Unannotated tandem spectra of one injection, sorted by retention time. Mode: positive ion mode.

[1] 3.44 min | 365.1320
High | 365.1360
Low | 345.1833 238.1068 191.0138 351.1796 363.4066 183.9900 235.1283 243.9900 268.1031 279.0854 124.0866 117.0679 281.0793

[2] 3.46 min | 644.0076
High | 644.0074
Mid | 623.2955 512.8259 433.4826 451.0386 209.1431 640.7327 426.0561 457.1467
Low | 148.0482 332.9621 290.9818 348.0069 348.0552

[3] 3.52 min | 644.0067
High | 644.0083
Mid | 641.3432 247.0702 500.1172 642.3563 613.7628 307.0839 365.1125 461.9636
Low | 337.1002 489.1316 213.0162 622.0110 184.0478

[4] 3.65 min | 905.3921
High | 905.3959
Mid | 532.6799 546.1235 611.2295 781.3652 478.0659 597.2240 371.1347 678.6492 859.3787
Low | 673.2508 399.1070 673.7844 739.0698

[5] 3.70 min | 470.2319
High | 345.1465
Mid | 468.2402 346.1595 470.2263 423.7187 146.1056 344.1742
Low | 230.0511 125.0812 225.0566 175.1039 433.3436 236.8743 321.1708

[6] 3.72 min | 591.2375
High | 343.1656
Mid | 344.1685
Low | 466.2353 467.2391 164.0710 345.1713 211.1222 225.1398

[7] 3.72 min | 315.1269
High | 149.0604
Mid | 150.0620 105.0351
Low | 125.0847 163.0191 228.7758 77.0396 211.2055 166.0891 151.1487 200.9949 254.1119 267.0531 147.1062

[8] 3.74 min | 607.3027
High | 317.1496
Mid | 318.1548 607.3115 148.0789 588.2904 337.1004 271.1458 402.1046 482.2302 605.2582
Low | 446.2475 426.1181 458.0661 152.9882

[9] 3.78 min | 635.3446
High | 387.1923
Mid | 589.3094 635.3445 464.2166 590.3058 465.2235 511.2658 510.2535 358.1487 388.1997 489.4377 348.2082 632.3167 211.1226

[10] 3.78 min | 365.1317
High | 365.1332
Mid | 257.1304 324.1422 255.1444
Low | 99.0440 273.1042 162.0632 345.1781 230.1105 300.0504 278.0956 285.1483 328.7145 339.8651

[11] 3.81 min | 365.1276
High | 175.1135 320.0264 250.0749 294.1498 233.1463 313.1153 218.0475 322.9915 341.1992 137.0979 219.0632 164.9353 263.0634 164.0438

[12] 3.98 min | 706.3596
High | 458.2076 706.3600
Mid | 459.2153 644.0261 582.2877 585.2351 632.7283
Low | 311.1551 568.1600 575.2537 418.1669 398.1855 463.2661 412.2143

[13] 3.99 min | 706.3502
High | 458.2071
Mid | 459.2154 343.1637 644.0224 645.0383 591.3272 704.3886 223.1350 471.0154 680.2195
Low | 260.1282 347.2147 457.0277 602.9497

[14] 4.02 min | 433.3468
High | 414.3359
Mid | 415.3399 433.3520 414.2990 414.2383 255.2121 273.2224 154.9513 90.0519
Low | 379.2990 431.2804 149.0114 301.1741 79.0558

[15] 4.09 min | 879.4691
High | 879.4702
Mid | 177.0553 351.0804 631.3239 325.1049 434.2053 315.1790 265.1540 448.2257 463.2545 390.2218 632.2885 509.2576 507.2245

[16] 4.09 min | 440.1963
High | 177.0545
Mid | 145.0269 325.1073 342.3470 243.0901 307.1010 124.0752 185.1410 323.1402 83.0884 307.1519 136.0609 89.0375 125.0781

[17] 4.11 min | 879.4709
High | 879.4715
Mid | 631.3051 632.3162 225.1429 507.2218 509.2555 325.0965 434.2112 508.2342 506.2313 177.0545 610.6911 344.1685 351.0361

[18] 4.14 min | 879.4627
High | 879.4687 631.3068
Mid | 177.0533 507.2385 632.3041 508.2363 434.2123 283.1407 506.2297 237.1452 343.1681
Low | 375.1928 462.2306 491.1874

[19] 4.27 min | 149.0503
High | 105.0362
Mid | 112.0091 95.0484 90.9771 106.0387 121.0647

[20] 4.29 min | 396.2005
High | 289.1552
Mid | 229.1328 107.0486 290.1581 230.1342 199.0972 394.1853 377.2382
Low | 359.1442 271.1340 337.1055 201.1390 284.8905 162.0747

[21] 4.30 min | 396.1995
High | 289.1540
Mid | 229.1324 107.0528 290.1617 376.0332 170.0945 273.1341
Low | 200.0936 300.0547 381.3330 394.1779 138.0990 361.2845 163.1059

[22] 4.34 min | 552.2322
High | 529.2148 530.2107 413.2357
Mid | 511.2077 493.1850 531.2208 395.2171 396.2298 432.2591 414.2389 529.1495 547.2274 163.1480 415.2427

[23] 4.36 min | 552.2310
High | 529.2145 413.2354
Mid | 511.2065 530.2225 493.1945 431.2451 395.2279 414.2437 512.2070 531.2072 529.1502
Low | 494.2076 387.0778 397.2751

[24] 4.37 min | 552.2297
High | 529.2148
Mid | 413.2345 493.1966 511.2076 431.2479 530.2158 395.2258 531.2158
Low | 432.2392 513.2100 512.2023 414.2303 396.2309 531.1004

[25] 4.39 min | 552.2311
High | 529.2125
Mid | 413.2334 530.2164 431.2499 511.2012 395.2266 512.2095 493.1935
Low | 513.2025 531.2164 414.2422 552.2392 495.2011 432.2498

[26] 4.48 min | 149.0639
High | 105.0327
Mid | 138.9962 136.9949

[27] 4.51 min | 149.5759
High | 105.0335 109.0411 99.0060 131.9951
Mid | 117.0440 140.9460

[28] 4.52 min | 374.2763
High | 355.2632
Mid | 356.2666 374.2778 239.1803
Low | 254.2048 199.1482 245.1539 185.1325 213.1649 159.1173 227.1791 227.1417 273.1828 171.1144

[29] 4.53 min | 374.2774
High | 355.2633
Mid | 356.2665 374.2768
Low | 239.1798 245.1534 254.2039 213.1639 227.1797 199.1488 337.2512 159.1162 185.1319 357.2702 273.1857

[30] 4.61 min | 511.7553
High | 500.2470 500.7484
Mid | 481.0833 501.2487
Low | 279.0394 511.7518 425.1014 491.2484 219.0182 147.1193 335.0321 237.0296 158.9980 149.1325

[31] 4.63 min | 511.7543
High | 500.2486 500.7498
Mid | 501.2569 481.0864 491.2456 279.0468 85.0282 293.0231 219.0208 175.1478
Low | 261.0362 500.6552 511.7532 425.0974

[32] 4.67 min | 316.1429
High | 149.0590
Mid | 180.1058 150.0634
Low | 105.0335 241.0625 303.1642 240.0537 256.2634 248.1492 261.1877 258.0607 216.1202 86.0962 124.0748

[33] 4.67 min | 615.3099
High | 615.3149 313.1559
Mid | 325.1535 202.0811 490.2322 294.9919 613.3040
Low | 383.3317 401.3371 413.2389 314.1708 146.0577 283.0269 299.1403

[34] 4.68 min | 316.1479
High | 149.0597
Mid | 105.0332 180.0994
Low | 171.0900 180.9813 222.0433 151.0680 165.1626 109.0999 240.0551 304.1746 150.0598 123.0779 185.9592

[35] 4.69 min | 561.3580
High | 561.3596
Low | 431.2485 240.9028 413.2393 504.1985 497.5871 129.0577 540.7767 428.7866 136.1208 367.2657 397.1642 401.2431 381.1375

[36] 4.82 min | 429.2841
High | 429.2837
Mid | 413.3071 387.2418 133.0957
Low | 319.9130 394.9213 199.1515 254.1139 342.1792 207.9887 235.0153 267.2151 340.2121 368.2932

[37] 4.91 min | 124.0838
High | 124.0868
Low | 107.0598 79.0548 84.9590 83.0609

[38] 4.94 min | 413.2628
High | 413.2659
Mid | 348.0988
Low | 271.2205 135.1134 227.1213 369.7043 204.0721 196.0249 352.9363 169.0161 393.0162 396.2015 141.0909 124.0661

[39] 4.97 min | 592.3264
High | 343.1657
Mid | 344.1669 592.3301 465.2234 589.3014
Low | 464.2240 467.2382 301.1505 447.2231 466.2285 346.1927 590.3156 180.1005 421.2365

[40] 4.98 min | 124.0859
High | 124.0867
Mid | 84.0443
Low | 107.0674

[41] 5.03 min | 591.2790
High | 343.1656
Mid | 344.1685
Low | 465.2305 589.3001 464.2164 466.2356 438.2093 467.2344 489.1472 468.2482 345.1783 343.0941 348.2051 392.1982

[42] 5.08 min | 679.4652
High | 679.4576
Mid | 365.1371 337.1047 338.1046
Low | 184.0725 625.7379 575.6561 520.2618 366.1416 538.5234 593.4464 403.0682 184.0528 226.1186

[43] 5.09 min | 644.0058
High | 644.0076
Mid | 438.1154 639.2700 286.9903 131.9720 608.1744 314.2876
Low | 291.1604 522.1679 527.0076 232.9415 244.0126 332.9897 219.0557

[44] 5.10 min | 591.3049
High | 343.1649
Mid | 344.1680 589.3000
Low | 465.2282 464.2287 467.2469 211.1240 466.2222 346.1919 343.1139 201.0953 421.2251 333.1859 345.1740

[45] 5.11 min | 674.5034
High | 674.5128 337.1070 117.0906 175.1377
Mid | 657.4693 233.1777 646.9581 670.3734 184.0746 536.9712 617.6387 601.0517 365.1374 598.8850

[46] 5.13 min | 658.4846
High | 117.0908 175.1322
Mid | 233.1744 115.0705 291.2209 292.2273 235.1798 622.0356 349.2537
Low | 595.9989 231.1669 482.3843 592.0151 111.1465

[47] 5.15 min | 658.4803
High | 117.0914
Mid | 175.1347 291.2165 233.1769 234.1839 407.3087
Low | 177.1366 219.1309 483.3506 124.0160 384.8925 141.0552 241.0938 345.2116

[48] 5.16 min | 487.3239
High | 487.3250
Mid | 411.2060
Low | 449.2795 162.1101 369.1565 421.4991 291.0766 425.1863 203.1007 292.1285 467.2608 470.1272 318.9406 431.2550

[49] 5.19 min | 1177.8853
High | 357.2791
Mid | 785.5928 358.2831 786.5992 375.2888
Low | 787.5941 749.5657 339.2673 359.2870 189.1633 229.1960 376.2928 275.2013

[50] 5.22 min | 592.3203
High | 343.1642
Mid | 344.1699 592.3235 589.2934 466.2386 464.2183
Low | 265.1370 136.0793 343.0677 467.2215 392.1959 224.1302 448.0297 263.9829

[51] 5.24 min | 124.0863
High | 124.0879
Low | 107.0475

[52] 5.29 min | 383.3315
High | 383.3274
Mid | 365.3202 109.1036 257.2345 127.1161 133.1031 119.0930 229.2006 201.1658
Low | 163.1428 215.1746 257.0924 213.1667 366.3250

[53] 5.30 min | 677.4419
High | 677.4440
Mid | 337.1027 365.1359 483.1734 184.0711 619.3281 660.2042 288.2911
Low | 190.2451 612.4800 244.1335 397.1850 140.9752 269.0212

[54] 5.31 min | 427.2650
High | 285.2444
Mid | 427.2592 126.0891 286.2439 365.2123 211.2034 408.2528 213.0304 366.1219 389.2368 211.1710
Low | 409.2424 425.1773 347.2208

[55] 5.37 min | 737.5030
High | 737.5043
Low | 703.8158 432.1979 187.1367 200.1007 627.1533 90.9998 213.1033 586.1726 182.0772 358.0657 119.0775 378.1720 553.1138

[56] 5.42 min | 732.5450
High | 732.5482
Mid | 117.0900 715.5244 716.5126 184.0705 349.2477 475.9704 255.9366 446.7288 291.2103 303.1496 439.0652 463.9777 629.2900

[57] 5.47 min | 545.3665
High | 545.3671
Mid | 162.1098
Low | 86.0650 294.8918 389.0914 313.1434 479.9788 475.1223 524.4890 163.0676 335.1576 485.2166 217.0466 485.1737

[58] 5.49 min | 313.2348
High | 149.0595 313.2332
Mid | 150.0627 295.2221
Low | 163.1510 139.1109 192.9043 105.0313 269.2355 276.1332 195.1262 231.9408 151.0458 184.9673

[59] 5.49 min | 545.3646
High | 545.3680
Mid | 337.1030
Low | 290.1154 100.9766 344.8183 389.0223 367.0939 162.1122 197.1965 125.1334 230.0251 258.1237 509.3083 524.0273

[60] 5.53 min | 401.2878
High | 401.2858
Mid | 399.3097
Low | 318.3271 384.3348 86.0999 120.0779 285.0781 344.2061 365.0436 334.6986 95.0848 145.0336 153.0868 276.9037

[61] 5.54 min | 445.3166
High | 445.3147
Mid | 173.0795 443.3346 177.0190 333.1016 394.2446
Low | 291.1532 210.0544 223.1732 165.0911 197.0212 227.1276 238.9837 257.9919

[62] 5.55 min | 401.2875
High | 401.2864
Mid | 399.3037 366.9975
Low | 321.1862 247.9364 306.0710 195.0216 141.9934 254.0053 248.8149 160.9956 368.2171 98.9846 147.9483

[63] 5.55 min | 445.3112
High | 445.3105
Low | 443.3459 352.3256 401.2290 112.9894 249.9295 133.0993 401.1850 371.1070 246.9890 355.0979 373.9055 268.8298 300.2671

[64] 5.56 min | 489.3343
High | 389.7942 165.0936 99.0445 167.0739 166.0876 377.9623 381.0225 436.1786 453.1985 86.0793 162.1140 201.0029 197.0148 116.0020

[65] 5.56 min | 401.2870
High | 401.2903
Mid | 357.0094 105.0339 399.0623 359.1920 371.1676
Low | 299.1879 363.3050 399.2877 368.0007 288.9227 134.0114 149.0717 133.9733

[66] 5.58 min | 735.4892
High | 735.4830
Mid | 184.0702 504.7379 282.2762 160.9975 484.1737 478.8026 449.2172
Low | 239.0878 380.0745 184.0459 267.1427 662.6631 162.9979

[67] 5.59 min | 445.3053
High | 443.3332 119.0868 430.3636 406.9928 306.3013 159.1231 370.3135 403.0289 426.2623
Mid | 306.9038 309.0803 399.2306 443.0555 220.8929

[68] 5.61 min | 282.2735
High | 252.2685 264.2669 211.2083 251.8276 258.1252 266.2974 265.2125
Mid | 136.9287 150.1410 79.0525 86.0669 183.0056 189.0102 118.9184

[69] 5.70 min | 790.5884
High | 790.5866
Mid | 337.0995 745.8834 186.0493 393.2497 767.0792 184.0697 686.8398 767.9922 175.1351 176.1300 149.0038 231.1526 283.2313

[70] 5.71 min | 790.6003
High | 168.0363
Mid | 138.1011 407.2992 95.0469 168.0010 146.0554 384.1832 437.2359 487.8583 571.2938 752.9713 117.0859 175.1303 202.1352

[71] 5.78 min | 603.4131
High | 603.4092
Mid | 561.3865
Low | 585.2548 341.3073 539.2617 485.0725 506.2527 241.9326 490.3031 388.2864 483.5722 528.2877 179.9823 232.9331

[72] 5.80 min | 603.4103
High | 603.4056
Mid | 337.1024
Low | 530.9008 228.0566 173.0492 211.0984 90.0120 240.0837 561.3472 584.3259 291.9548 469.6665 230.9931 264.2650

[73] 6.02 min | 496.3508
High | 184.0714
Low | 437.2021 167.9775 185.0737 313.2773 299.2529 133.0768 230.0522 196.1159 429.2240 155.0009 163.0678 250.9694 317.1783

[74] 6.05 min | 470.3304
High | 470.3263
Mid | 327.2878 144.1019 429.2477 228.1839 79.0576 140.0703
Low | 121.1000 86.0278 130.0831 106.0708 189.0901 366.9785 85.0273

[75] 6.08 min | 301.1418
High | 301.1451
Mid | 95.0855 83.0869 246.1053 282.2775 284.1804
Low | 283.2785 299.2002 264.2672 282.3177 81.0686 137.1301 253.2508 215.0594

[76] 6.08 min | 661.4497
High | 661.4515
Mid | 522.5159 297.0173
Low | 363.0471 385.3358 133.0975 559.1624 265.1333 235.1400 503.0033 414.0717 230.1549 411.2009 515.1979

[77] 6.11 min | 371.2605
High | 371.2580
Mid | 145.1033
Low | 81.0690 173.1312 369.3203 217.1615 355.0621 369.1526 369.3463 235.1719 327.6976 173.1019 119.0609 113.0950

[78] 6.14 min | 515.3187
High | 515.3165 459.2485
Mid | 104.1062 146.9853 313.2728 149.1376 334.1868 451.2775 512.3223 141.1608 254.3082
Low | 407.1486 173.1227 262.9557

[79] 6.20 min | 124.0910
High | 124.0872
Low | 83.0604 96.0559 99.9348 85.0773 95.0869

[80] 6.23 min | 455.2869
High | 313.2741
Mid | 314.2825 282.2788
Low | 394.2418 436.2805 315.2903 437.2806 313.1873 175.1371 142.0260 240.2449 453.3444 216.0628 123.0982

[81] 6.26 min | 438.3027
High | 438.3023
Mid | 266.2821 284.2950 436.2853
Low | 267.2878 299.2732 422.2806 360.2397 198.0513 420.2819 436.3661 136.9337 427.7602 395.2008

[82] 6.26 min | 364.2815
High | 364.2771 97.1009 150.1229 346.2379
Mid | 82.9289 197.9236 337.2063 345.2257 321.2362 199.1486 228.0949 330.8354 263.0269 288.0151

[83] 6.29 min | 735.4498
High | 735.4571
Mid | 184.0700 689.4293 266.2824
Low | 642.0723 245.0493 87.0513 675.2927 193.9380 510.2713 235.1702 720.5296 88.0450 433.0342

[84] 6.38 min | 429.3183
High | 429.3173
Mid | 427.3530
Low | 275.0587 146.0239 123.0810 145.1065 427.2318 339.1807 367.7655 427.3051 228.9196 273.1772 82.0736 400.0534

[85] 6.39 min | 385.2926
High | 385.2913
Mid | 367.3300
Low | 273.2198 314.1004 368.2767 111.1183 347.1219 294.3140 305.2940 82.9425 255.1165 321.2071 85.0274 85.1028

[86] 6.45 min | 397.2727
High | 139.0516 127.0778 395.3063 195.1013 263.2063 368.0112 374.2517 119.0850 211.1531 395.2790 355.2002 109.1033 239.2375 357.2212

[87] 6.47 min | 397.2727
High | 397.2701
Mid | 116.9640 101.0662 300.2645 147.1137 161.1115 241.0648 355.1122 277.0804 327.8610 139.1120 194.0340 351.3116 260.0822

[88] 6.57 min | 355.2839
High | 355.2801
Low | 133.1013 331.3025 149.1350 313.0938 339.2668 353.2916 93.0724 97.0670 135.1165 249.1821 189.1633 209.1573 275.2001

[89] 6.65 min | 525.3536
High | 525.3548
Mid | 184.0726 341.3062 133.0850 509.4068 104.1071 339.2921 510.3889 168.0433 343.0980 322.2635 88.0391 215.1366 354.3000

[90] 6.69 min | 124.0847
High | 124.0877
Mid | 83.0596
Low | 108.0476 95.0588

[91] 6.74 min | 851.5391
High | 851.5348
Mid | 377.2588 848.5900 847.5902
Low | 291.1908 87.0400 805.5248 747.1194 320.2007 379.2926 520.9493 496.2863 677.2670 748.2564

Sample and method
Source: Homo sapiens
Acquired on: impact
Preparation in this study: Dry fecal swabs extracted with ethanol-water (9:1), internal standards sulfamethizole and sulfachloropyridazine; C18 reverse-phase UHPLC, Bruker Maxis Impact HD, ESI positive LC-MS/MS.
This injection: extract: ethanol-water (9:1); clinical group: healthy; material: feces; method: C18 reverse phase, ESI positive, Maxis Impact HD; time: day 6
Data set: Malawi Legume Study
Tags: Stool, metabolomics
Repository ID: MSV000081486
